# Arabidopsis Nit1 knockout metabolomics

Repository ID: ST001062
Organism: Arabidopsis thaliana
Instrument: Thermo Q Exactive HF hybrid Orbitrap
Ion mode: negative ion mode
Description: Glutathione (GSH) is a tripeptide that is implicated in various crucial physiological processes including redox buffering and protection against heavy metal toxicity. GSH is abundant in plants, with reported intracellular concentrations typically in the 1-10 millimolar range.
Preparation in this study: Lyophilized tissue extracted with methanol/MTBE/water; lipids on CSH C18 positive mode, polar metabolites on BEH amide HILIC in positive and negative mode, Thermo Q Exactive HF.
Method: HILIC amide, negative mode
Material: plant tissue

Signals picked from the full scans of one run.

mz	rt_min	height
308.9923	8.28	4.4e5
243.0623	8.28	3.9e5
160.0607	8.28	1.1e6
245.1143	8.29	2.4e5
91.0025	8.30	2.0e6
546.1684	8.30	2.6e5
607.1740	8.30	2.3e5
497.1135	8.31	2.2e5
133.0420	8.31	1.2e6
133.0077	8.31	8.0e5
281.0880	8.31	7.0e5
460.1676	8.31	5.1e5
85.2786	8.31	3.4e5
100.9324	8.31	3.3e5
515.1623	8.31	3.1e5
61.9870	8.32	3.1e6
507.1570	8.32	3.0e6
583.1291	8.32	2.8e6
311.0446	8.32	2.4e6
96.7784	8.32	2.1e6
241.0118	8.32	1.9e6
477.1489	8.32	1.8e6
533.1367	8.32	1.6e6
207.0507	8.32	1.3e6
132.9861	8.32	1.3e6
549.1681	8.32	1.2e6
96.7804	8.32	1.1e6
89.0231	8.32	1.0e6
455.1024	8.32	9.9e5
133.0075	8.32	9.8e5
101.0260	8.32	9.4e5
729.2324	8.32	8.9e5
61.9862	8.32	8.3e5
85.2770	8.32	7.3e5
623.2053	8.32	6.9e5
521.1728	8.32	6.9e5
491.1625	8.32	6.4e5
101.0276	8.32	4.7e5
353.0364	8.32	4.5e5
431.1049	8.32	4.4e5
75.9145	8.32	3.9e5
325.0567	8.32	3.8e5
97.0293	8.32	3.5e5
505.1784	8.32	2.8e5
396.5882	8.32	2.6e5
118.7826	8.32	2.6e5
663.2004	8.32	2.6e5
113.0233	8.32	2.4e5
131.0340	8.32	2.4e5
321.0830	8.32	2.4e5
377.9739	8.32	2.3e5
187.9413	8.33	1.8e6
232.9311	8.33	7.2e5
229.9370	8.33	3.8e5
489.1472	8.33	2.4e5
233.9299	8.33	2.2e5
502.1785	8.34	4.6e5
453.1021	8.34	3.1e5
188.0559	8.34	3.0e5
556.1637	8.34	2.2e5
588.1557	8.35	9.0e5
91.0025	8.36	1.9e6
192.0694	8.36	5.4e5
352.0647	8.37	6.1e5
359.1200	8.39	3.3e6
447.1361	8.39	9.8e5
538.1786	8.39	7.3e5
349.0911	8.39	6.8e5
505.1417	8.39	4.0e5
523.1888	8.39	3.9e5
479.1624	8.39	2.7e5
427.1074	8.39	2.7e5
91.0025	8.40	2.0e6
133.0401	8.40	5.5e5
189.0875	8.41	1.2e6
146.9650	8.42	1.2e6
217.9916	8.43	9.6e5
164.0379	8.43	4.1e5
203.1033	8.44	5.6e5
118.0499	8.44	3.7e5
587.1606	8.45	1.5e6
237.0616	8.45	7.1e5
559.1653	8.45	5.6e5
230.0393	8.45	5.0e5
330.0211	8.45	4.3e5
513.0760	8.45	2.7e5
135.0288	8.46	2.5e6
105.0182	8.46	5.5e5
78.9564	8.46	2.4e5
61.2604	8.47	2.8e6
135.0174	8.47	2.6e6
502.1468	8.47	1.4e6
61.2614	8.47	1.4e6
242.0800	8.47	1.1e6
101.0709	8.47	9.4e5
152.9948	8.47	8.4e5
171.0054	8.47	7.9e5
413.0948	8.47	7.5e5
78.9578	8.47	7.3e5
125.0346	8.47	6.4e5
487.1786	8.47	6.4e5
145.5425	8.47	6.1e5
144.5806	8.47	5.9e5
147.2188	8.47	5.5e5
142.9497	8.47	5.0e5
213.0490	8.47	4.4e5
175.0604	8.47	4.4e5
513.1467	8.47	4.2e5
459.1837	8.47	3.9e5
173.0084	8.47	3.4e5
132.5917	8.47	3.0e5
249.7971	8.47	2.9e5
515.1386	8.47	2.8e5
84.0442	8.47	2.7e5
240.4237	8.47	2.5e5
89.0232	8.48	1.8e6
71.0125	8.48	1.6e6
109.0396	8.48	1.3e6
149.0861	8.48	6.3e5
208.0573	8.48	6.1e5
72.9918	8.48	5.5e5
329.0872	8.48	3.7e5
187.0718	8.49	3.0e5
341.9998	8.50	8.0e5
345.9998	8.50	2.6e5
135.0180	8.50	1.2e6
84.2692	8.50	7.4e5
473.0740	8.50	6.0e5
319.0913	8.50	5.3e5
84.2708	8.50	3.6e5
89.0344	8.51	1.3e6
583.1292	8.51	5.3e5
241.0119	8.52	1.3e6
344.9982	8.52	1.2e6
421.0983	8.52	3.2e6
403.0781	8.52	2.3e6
225.0039	8.52	2.1e6
417.0670	8.52	1.2e6
367.0340	8.52	5.0e5
254.9914	8.52	3.5e5
403.0109	8.52	3.4e5
290.9817	8.52	3.3e5
432.1505	8.52	3.1e5
353.0367	8.52	2.7e5
75.0075	8.52	2.5e5
373.0842	8.54	1.0e6
115.0138	8.54	6.8e5
158.0199	8.54	3.8e5
74.0235	8.55	2.9e6
133.0167	8.55	2.7e6
149.0446	8.55	2.1e6
72.0078	8.55	1.7e6
133.0191	8.55	1.6e6
132.9864	8.55	1.6e6
238.0429	8.55	1.4e6
133.0201	8.55	1.2e6
133.0072	8.55	1.2e6
133.0217	8.55	6.8e5
116.0059	8.55	6.5e5
385.1217	8.55	5.2e5
343.0987	8.55	4.6e5
367.0744	8.55	4.1e5
400.1114	8.55	3.3e5
131.0340	8.55	3.3e5
105.0312	8.55	3.0e5
376.1098	8.55	2.9e5
192.0226	8.55	2.8e5
176.0436	8.55	2.4e5
131.1583	8.55	2.4e5
218.0667	8.55	2.3e5
280.0133	8.55	2.3e5
135.0288	8.55	2.9e6
231.0598	8.55	1.0e6
174.0401	8.55	1.0e6
244.9634	8.55	6.4e5
235.0459	8.55	6.1e5
272.0867	8.55	5.5e5
302.0722	8.55	5.1e5
172.0219	8.55	3.8e5
100.9324	8.55	3.7e5
434.0793	8.55	2.9e5
173.0084	8.55	2.8e5
335.0623	8.55	2.7e5
180.0588	8.55	2.4e5
197.9896	8.55	2.2e5
229.9371	8.55	2.2e5
255.0545	8.55	2.2e5
132.9843	8.56	1.4e6
260.0251	8.56	8.8e5
189.0124	8.56	4.5e5
254.0155	8.56	4.2e5
230.0394	8.56	3.7e5
246.0419	8.57	2.2e5
146.9650	8.58	2.3e6
217.9916	8.58	7.5e5
248.9218	8.58	2.4e5
332.0838	8.58	2.8e6
190.0352	8.59	8.3e5
254.9818	8.59	7.4e5
401.1419	8.60	5.0e5
